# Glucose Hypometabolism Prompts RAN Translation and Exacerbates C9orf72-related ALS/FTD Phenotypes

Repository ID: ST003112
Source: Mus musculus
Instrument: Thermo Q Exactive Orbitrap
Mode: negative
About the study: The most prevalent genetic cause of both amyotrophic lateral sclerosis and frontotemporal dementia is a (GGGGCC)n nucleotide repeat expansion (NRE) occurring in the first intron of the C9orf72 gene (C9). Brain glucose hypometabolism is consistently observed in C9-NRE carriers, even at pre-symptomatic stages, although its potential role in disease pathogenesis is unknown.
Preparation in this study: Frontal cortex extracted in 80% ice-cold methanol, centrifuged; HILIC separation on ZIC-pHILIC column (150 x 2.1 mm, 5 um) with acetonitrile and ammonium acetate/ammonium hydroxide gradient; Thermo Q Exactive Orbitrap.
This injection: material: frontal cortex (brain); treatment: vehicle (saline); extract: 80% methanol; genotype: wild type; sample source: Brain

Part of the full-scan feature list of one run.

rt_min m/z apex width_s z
5.31 88.988 3.3e4 32 -
5.31 305.060 3.1e4 7 -
5.31 141.055 2.8e4 50 -
5.33 430.095 1.5e5 30 -
5.33 134.089 9.3e4 12 -
5.33 134.007 7.3e4 13 -
5.33 384.152 5.6e4 7 -
5.33 324.048 4.4e4 17 -
5.33 140.046 3.4e4 8 -
5.33 175.044 3.1e4 11 -
5.35 147.030 2.2e5 7 -
5.35 273.091 4.0e4 8 -
5.35 119.030 3.4e4 10 -
5.35 226.108 2.5e4 23 -
5.35 197.057 2.5e4 18 -
5.35 129.032 2.3e4 107 -
5.37 170.997 1.1e5 31 -
5.37 160.076 2.6e4 21 -
5.37 171.041 2.3e4 23 -
5.39 392.138 2.3e5 11 1
5.39 134.053 1.1e5 22 -
5.39 391.141 6.0e4 12 -
5.39 271.105 4.2e4 141 -
5.39 238.108 4.1e4 22 -
5.39 227.140 2.2e4 15 -
5.41 125.900 6.4e4 7 -
5.41 188.035 2.3e4 12 -
5.43 170.024 2.1e5 11 -
5.43 223.020 2.0e5 51 -
5.43 105.019 9.8e4 140 -
5.43 172.021 6.7e4 11 -
5.43 401.144 6.4e4 13 -
5.43 128.030 3.7e4 13 -
5.43 155.035 3.5e4 105 -
5.43 128.041 3.0e4 5 -
5.43 235.034 3.0e4 147 -
5.43 364.106 2.7e4 9 -
5.43 229.038 2.5e4 11 -
5.43 227.201 2.4e4 67 -
5.45 111.056 5.8e4 14 -
5.45 263.012 5.0e4 31 -
5.45 119.030 3.1e4 20 -
5.45 262.955 2.3e4 28 -
5.47 197.042 1.9e5 15 -
5.47 124.991 6.2e4 11 -
5.50 294.993 5.5e4 24 -
5.52 218.049 8.0e4 10 -
5.52 448.040 5.6e4 20 -
5.52 466.050 2.5e4 14 -
5.52 388.073 2.3e4 23 -
5.54 246.981 7.0e4 41 -
5.54 170.833 4.5e4 13 -
5.54 129.092 2.9e4 35 -
5.54 345.015 2.6e4 26 -
5.54 530.043 2.3e4 10 -
5.54 172.830 2.3e4 10 -
5.56 328.984 2.9e4 27 -
5.56 112.987 2.9e4 21 -
5.56 168.836 2.7e4 15 -
5.58 124.004 8.1e4 101 -
5.60 141.023 2.5e4 31 -
5.62 186.113 6.3e4 14 -
5.62 175.097 4.7e4 18 -
5.62 100.985 3.7e4 33 -
5.64 112.047 3.2e4 13 -
5.67 131.035 2.9e5 21 1
5.67 181.009 8.1e4 29 -
5.67 286.973 2.2e4 27 -
5.69 125.900 5.8e4 26 -
5.69 204.970 4.6e4 34 -
5.69 202.072 2.3e4 39 -
5.71 113.048 7.5e4 12 -
5.71 203.050 2.5e4 10 -
5.71 189.077 2.3e4 13 -
5.73 176.038 2.6e5 12 -
5.73 129.056 2.4e5 86 1
5.73 146.028 1.3e5 12 -
5.73 174.023 6.3e4 10 -
5.75 340.924 3.2e4 19 -
5.84 133.050 3.7e4 13 -
5.84 251.078 3.4e4 14 -
5.86 420.108 2.1e4 6 -
5.88 127.040 1.2e5 24 1
5.88 429.050 4.6e4 20 -
5.90 118.918 1.9e5 13 -
5.90 408.071 2.6e4 18 -
5.90 423.043 2.5e4 19 -
5.92 116.928 5.9e4 14 -
5.92 240.969 4.1e4 161 -
5.92 174.828 3.7e4 6 -
5.92 518.144 3.3e4 10 -
5.92 362.988 2.9e4 10 -
5.92 360.998 2.3e4 11 -
5.94 147.066 1.3e5 13 -
5.94 347.047 7.4e4 18 -
5.94 172.098 2.6e4 67 -
5.96 509.113 1.8e5 11 1
5.96 407.068 1.7e5 18 -
5.96 200.056 1.4e5 14 -
5.96 591.116 1.0e5 11 1
5.96 152.035 8.6e4 18 -
5.96 385.086 5.6e4 13 -
5.96 443.075 4.5e4 14 -
5.96 289.067 4.0e4 11 -
5.96 269.059 3.7e4 13 -
5.96 425.013 3.4e4 19 -
5.96 739.186 3.4e4 6 -
5.96 413.167 3.2e4 17 -
5.96 401.051 3.1e4 15 -
5.96 775.164 3.0e4 9 -
5.96 197.852 2.5e4 10 -
5.96 333.057 2.4e4 11 -
5.99 170.833 2.4e5 14 1
5.99 494.121 2.3e5 10 -
5.99 168.836 1.7e5 13 -
5.99 244.059 1.1e5 14 -
5.99 341.039 7.6e4 17 -
5.99 174.829 5.8e4 9 -
5.99 531.095 5.5e4 11 -
5.99 454.150 4.2e4 14 -
5.99 452.134 3.6e4 8 -
5.99 301.021 3.4e4 15 -
5.99 280.036 2.8e4 13 -
5.99 607.090 2.4e4 13 -
6.01 435.089 6.4e4 11 -
6.01 525.087 4.1e4 10 -
6.01 119.976 3.2e4 13 -
6.01 372.104 3.0e4 15 -
6.01 673.119 2.4e4 14 -
6.01 417.078 2.1e4 14 -
6.03 180.033 2.5e4 10 -
6.05 341.084 5.0e4 13 -
6.05 119.030 3.7e4 36 -
6.05 132.868 3.4e4 19 -
6.05 128.030 3.4e4 31 -
6.05 141.011 2.5e4 11 -
6.05 343.095 2.4e4 10 -
6.07 378.061 1.3e5 11 1
6.07 195.087 5.0e4 13 -
6.07 182.046 2.7e4 47 -
6.07 246.981 2.1e4 11 -
6.09 267.048 5.0e4 13 -
6.09 389.095 2.5e4 8 -
6.09 243.159 2.4e4 10 -
6.11 137.035 3.4e5 14 1
6.11 245.077 8.4e4 11 -
6.11 483.085 5.7e4 9 -
6.11 397.055 4.1e4 10 -
6.11 305.099 3.7e4 13 -
6.11 127.897 2.6e4 62 -
6.11 135.066 2.5e4 13 -
6.11 149.944 2.5e4 47 -
6.13 191.073 1.1e5 9 -
6.13 138.056 4.0e4 20 -
6.13 190.077 2.7e4 8 -
6.16 401.082 5.4e4 11 -
6.16 145.025 3.9e4 14 -
6.18 135.025 8.3e4 5 -
6.18 135.072 4.8e4 5 -
6.20 152.986 1.2e5 13 -
6.20 134.989 5.7e4 10 -
6.20 125.900 4.9e4 20 -
6.22 220.008 1.0e5 13 -
6.22 192.990 6.8e4 17 -
6.24 191.082 2.9e5 13 1
6.24 173.005 4.6e4 15 -
6.24 217.119 4.6e4 14 -
6.24 239.016 3.2e4 18 -
6.24 451.040 2.6e4 13 -
6.24 473.031 2.5e4 15 -
6.24 204.087 2.2e4 10 -
6.24 504.139 2.1e4 11 -
6.26 136.028 2.7e5 14 1
6.26 271.069 1.3e5 11 1
6.26 533.074 7.2e4 11 1
6.26 346.119 4.4e4 15 -
6.26 451.072 4.0e4 11 -
6.26 412.970 2.5e4 8 -
6.26 549.048 2.3e4 10 -
6.26 92.025 2.2e4 24 -
6.28 192.033 2.2e5 13 1
6.28 171.008 1.4e5 15 -
6.28 457.058 8.0e4 17 -
6.28 202.053 5.5e4 10 -
6.28 218.037 4.6e4 19 -
6.28 233.008 3.0e4 19 -
6.28 195.052 2.5e4 11 -
6.28 194.987 2.5e4 14 -
6.28 369.037 2.3e4 11 -
6.30 135.026 1.4e5 13 -
6.30 309.025 1.1e5 14 1
6.30 391.029 5.1e4 14 -
6.30 293.020 3.3e4 18 -
6.30 294.048 3.0e4 14 -
6.30 251.003 2.6e4 13 -
6.30 359.046 2.2e4 13 -
6.32 309.047 4.2e4 17 -
6.35 397.036 5.4e4 17 -
6.35 125.900 4.6e4 10 -
6.35 172.061 2.7e4 102 -
